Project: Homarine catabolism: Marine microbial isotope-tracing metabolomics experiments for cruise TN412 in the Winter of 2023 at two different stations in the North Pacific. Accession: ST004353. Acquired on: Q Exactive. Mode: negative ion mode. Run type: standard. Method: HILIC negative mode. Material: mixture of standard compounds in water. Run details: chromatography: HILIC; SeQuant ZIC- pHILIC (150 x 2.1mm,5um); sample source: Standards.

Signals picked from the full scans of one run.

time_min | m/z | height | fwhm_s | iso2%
4.81 | 105.045 | 1.7e6 | 32 | -
4.81 | 130.040 | 1.4e6 | 35 | -
4.81 | 81.045 | 1.3e6 | 31 | -
4.81 | 118.040 | 1.2e6 | 11 | -
4.81 | 82.029 | 1.1e6 | 13 | -
4.81 | 150.066 | 1.1e6 | 39 | -
4.81 | 171.067 | 1.0e6 | 55 | -
4.81 | 163.062 | 9.8e5 | 71 | -
4.81 | 147.067 | 9.3e5 | 71 | -
4.81 | 66.009 | 9.1e5 | 28 | -
4.81 | 159.067 | 8.9e5 | 40 | -
4.81 | 186.078 | 7.9e5 | 39 | 9
4.81 | 111.055 | 7.3e5 | 28 | -
4.81 | 146.071 | 6.8e5 | 15 | -
4.81 | 90.009 | 6.5e5 | 56 | -
4.86 | 153.018 | 1.5e7 | 13 | 1
4.86 | 82.040 | 2.4e6 | 8 | -
4.86 | 109.028 | 2.1e6 | 8 | -
4.86 | 68.013 | 1.3e6 | 39 | -
4.86 | 65.997 | 7.2e5 | 41 | -
4.87 | 108.021 | 1.5e6 | 8 | -
5.07 | 82.029 | 1.1e6 | 56 | -
5.08 | 134.046 | 4.8e6 | 29 | -
5.08 | 82.040 | 2.3e6 | 20 | -
5.08 | 123.055 | 1.0e6 | 127 | -
5.08 | 111.055 | 7.5e5 | 38 | -
5.12 | 61.987 | 2.3e6 | 4 | -
5.20 | 81.045 | 9.5e5 | 6 | -
5.23 | 108.995 | 1.5e7 | 15 | 5
5.24 | 79.956 | 1.2e6 | 15 | -
5.30 | 118.040 | 8.9e5 | 13 | -
5.33 | 96.056 | 6.5e5 | 41 | -
5.36 | 65.013 | 2.6e6 | 70 | -
5.36 | 132.056 | 2.5e6 | 63 | -
5.36 | 105.045 | 1.6e6 | 18 | -
5.36 | 130.040 | 1.3e6 | 14 | -
5.36 | 81.045 | 1.2e6 | 19 | -
5.36 | 118.040 | 1.0e6 | 14 | -
5.41 | 61.987 | 2.4e6 | 6 | -
5.47 | 82.040 | 2.3e6 | 21 | -
5.49 | 61.987 | 2.2e6 | 6 | -
5.49 | 105.045 | 1.5e6 | 21 | -
5.56 | 81.045 | 1.1e6 | 9 | -
5.59 | 126.904 | 2.2e7 | 11 | -
5.76 | 82.040 | 2.1e6 | 11 | -
5.76 | 81.045 | 1.1e6 | 32 | -
5.76 | 111.055 | 7.3e5 | 50 | -
5.79 | 61.987 | 6.5e6 | 12 | -
6.03 | 105.045 | 1.3e6 | 18 | -
6.11 | 166.017 | 9.2e6 | 23 | 5
6.17 | 61.987 | 2.3e6 | 9 | -
6.22 | 82.040 | 2.1e6 | 16 | -
6.22 | 123.055 | 8.3e5 | 14 | -
6.28 | 82.029 | 9.6e5 | 21 | -
6.34 | 61.987 | 2.4e6 | 18 | -
6.37 | 120.056 | 1.5e6 | 38 | -
6.37 | 105.045 | 1.2e6 | 37 | -
6.37 | 81.045 | 9.5e5 | 16 | -
6.37 | 123.055 | 9.0e5 | 23 | -
6.46 | 243.062 | 6.9e5 | 21 | -
6.51 | 82.040 | 1.8e6 | 8 | -
6.51 | 111.055 | 6.4e5 | 14 | -
6.54 | 111.019 | 3.1e6 | 23 | -
6.55 | 82.040 | 1.5e6 | 7 | -
6.67 | 61.987 | 2.3e6 | 7 | -
6.67 | 82.040 | 1.5e6 | 8 | -
6.85 | 82.040 | 1.5e6 | 7 | -
6.90 | 82.029 | 8.8e5 | 12 | -
6.98 | 105.045 | 1.2e6 | 20 | -
7.04 | 82.040 | 1.5e6 | 10 | -
7.04 | 81.045 | 9.4e5 | 41 | -
7.04 | 82.029 | 9.3e5 | 8 | -
7.06 | 130.040 | 9.2e5 | 6 | -
7.09 | 61.987 | 2.6e6 | 28 | -
7.12 | 105.045 | 8.7e5 | 6 | -
7.19 | 61.987 | 2.4e6 | 4 | -
7.21 | 135.030 | 2.7e6 | 14 | -
7.24 | 82.040 | 1.1e6 | 5 | -
7.27 | 61.987 | 2.5e6 | 5 | -
7.35 | 82.040 | 1.4e6 | 5 | -
7.35 | 81.045 | 7.4e5 | 9 | -
7.36 | 65.013 | 1.9e6 | 62 | -
7.36 | 120.056 | 1.4e6 | 13 | -
7.36 | 82.029 | 9.6e5 | 9 | -
7.36 | 150.066 | 7.4e5 | 66 | -
7.42 | 82.040 | 1.5e6 | 6 | -
7.42 | 123.055 | 8.8e5 | 26 | -
7.42 | 66.009 | 6.5e5 | 14 | -
7.47 | 106.040 | 1.7e7 | 66 | -
7.47 | 120.056 | 1.4e6 | 49 | -
7.47 | 105.045 | 1.3e6 | 21 | -
7.47 | 130.040 | 1.1e6 | 49 | -
7.47 | 118.040 | 9.1e5 | 25 | -
7.47 | 147.067 | 6.6e5 | 66 | 11
7.51 | 61.987 | 2.4e6 | 7 | -
7.54 | 81.045 | 1.0e6 | 12 | -
7.57 | 166.054 | 1.9e6 | 605 | -
7.59 | 61.987 | 2.4e6 | 8 | -
7.59 | 130.086 | 1.1e6 | 14 | -
7.62 | 91.029 | 2.6e6 | 67 | -
7.62 | 132.056 | 2.4e6 | 67 | -
7.62 | 105.045 | 1.1e6 | 12 | -
7.63 | 109.040 | 3.1e6 | 67 | -
7.63 | 82.040 | 1.8e6 | 11 | -
7.63 | 68.013 | 1.4e6 | 25 | -
7.63 | 82.029 | 1.1e6 | 9 | -
7.63 | 81.045 | 9.5e5 | 5 | -
7.69 | 82.040 | 1.5e6 | 9 | -
7.88 | 82.040 | 1.4e6 | 7 | -
7.88 | 105.045 | 1.2e6 | 10 | -
7.88 | 159.067 | 6.8e5 | 66 | -
7.88 | 111.055 | 6.6e5 | 29 | -
7.92 | 328.046 | 3.0e6 | 17 | -
7.97 | 82.040 | 1.3e6 | 4 | -
7.97 | 74.993 | 6.4e5 | 44 | -
8.09 | 82.040 | 1.5e6 | 14 | -
8.09 | 82.029 | 1.1e6 | 41 | -
8.09 | 81.045 | 9.3e5 | 78 | -
8.09 | 123.055 | 7.6e5 | 33 | -
8.09 | 66.009 | 7.5e5 | 33 | -
8.10 | 105.045 | 1.1e6 | 25 | -
8.12 | 130.040 | 8.9e5 | 17 | -
8.13 | 171.067 | 8.1e5 | 99 | -
8.13 | 118.040 | 7.8e5 | 41 | -
8.13 | 163.062 | 7.7e5 | 65 | -
8.21 | 266.090 | 3.1e6 | 15 | -
8.28 | 124.990 | 1.2e7 | 12 | 5
8.28 | 94.979 | 3.0e6 | 533 | -
8.38 | 82.040 | 1.2e6 | 39 | -
8.41 | 74.993 | 6.9e5 | 21 | -
8.42 | 61.995 | 5.7e6 | 1410 | -
8.42 | 62.996 | 4.3e6 | 1396 | -
8.42 | 61.987 | 2.9e6 | 23 | -
8.42 | 292.104 | 9.2e5 | 28 | -
8.53 | 105.045 | 1.0e6 | 13 | -
8.61 | 68.013 | 9.7e5 | 29 | -
8.70 | 132.056 | 2.0e6 | 20 | -
8.70 | 120.056 | 1.1e6 | 33 | -
8.70 | 105.045 | 1.0e6 | 12 | -
8.70 | 130.040 | 8.2e5 | 19 | -
8.70 | 107.043 | 6.9e5 | 25 | -
8.70 | 123.055 | 6.7e5 | 45 | -
8.71 | 82.029 | 8.3e5 | 12 | -
8.82 | 242.078 | 1.6e6 | 13 | 3
8.85 | 61.987 | 3.9e6 | 18 | -
8.97 | 105.045 | 8.8e5 | 11 | -
9.02 | 61.987 | 3.2e6 | 4 | -
9.03 | 150.041 | 1.1e6 | 13 | -
9.06 | 61.987 | 2.3e6 | 8 | -
9.13 | 76.987 | 6.3e5 | 6 | -
9.17 | 120.056 | 1.0e6 | 7 | -
9.19 | 105.045 | 9.4e5 | 10 | -
9.19 | 82.029 | 7.8e5 | 11 | -
9.20 | 106.040 | 1.2e7 | 10 | -
9.20 | 109.040 | 2.5e6 | 10 | -
9.20 | 68.013 | 8.6e5 | 10 | -
9.20 | 130.040 | 7.6e5 | 10 | -
9.20 | 123.055 | 6.7e5 | 10 | -
9.20 | 171.067 | 6.4e5 | 12 | -
9.22 | 82.040 | 1.0e6 | 8 | -
9.28 | 138.022 | 4.8e6 | 11 | 4
9.31 | 61.987 | 5.4e6 | 11 | -
9.40 | 61.987 | 5.1e6 | 4 | -
9.51 | 61.987 | 2.4e6 | 18 | -
9.55 | 155.001 | 1.0e7 | 11 | 4
9.64 | 106.040 | 1.4e7 | 27 | -
9.64 | 132.056 | 2.3e6 | 26 | -
9.64 | 120.056 | 1.1e6 | 26 | -
9.64 | 105.045 | 1.1e6 | 11 | -
9.64 | 130.040 | 7.8e5 | 26 | -
9.65 | 82.040 | 1.0e6 | 16 | -
9.67 | 293.115 | 2.4e6 | 13 | 2
9.67 | 65.013 | 1.5e6 | 29 | -
9.67 | 68.013 | 1.1e6 | 20 | -
9.67 | 82.029 | 9.3e5 | 28 | -
9.71 | 82.040 | 9.1e5 | 15 | -
9.71 | 118.040 | 7.3e5 | 25 | -
9.82 | 282.085 | 1.5e6 | 14 | -
9.88 | 61.987 | 1.9e6 | 19 | -
10.10 | 61.987 | 1.7e6 | 6 | -
10.11 | 141.066 | 2.2e6 | 11 | -
10.16 | 132.056 | 1.5e6 | 12 | -
10.17 | 82.040 | 6.5e5 | 6 | -
10.22 | 120.056 | 7.1e5 | 9 | -
10.23 | 109.040 | 2.4e6 | 11 | -
10.23 | 91.029 | 1.6e6 | 12 | -
10.23 | 65.013 | 1.3e6 | 11 | -
10.23 | 68.013 | 8.4e5 | 11 | -
10.25 | 61.987 | 1.7e6 | 7 | -
10.28 | 82.029 | 7.3e5 | 11 | -
10.32 | 61.987 | 2.4e6 | 5 | -
10.32 | 90.970 | 6.6e5 | 20 | -
10.37 | 154.017 | 5.5e6 | 13 | -
10.40 | 61.987 | 2.5e6 | 12 | -
10.49 | 253.093 | 1.5e6 | 12 | -
10.54 | 455.098 | 6.4e5 | 18 | -
10.55 | 90.970 | 7.9e5 | 10 | -
10.57 | 106.040 | 1.0e7 | 6 | 1
10.57 | 109.040 | 2.4e6 | 16 | -
10.57 | 91.029 | 1.8e6 | 5 | 3
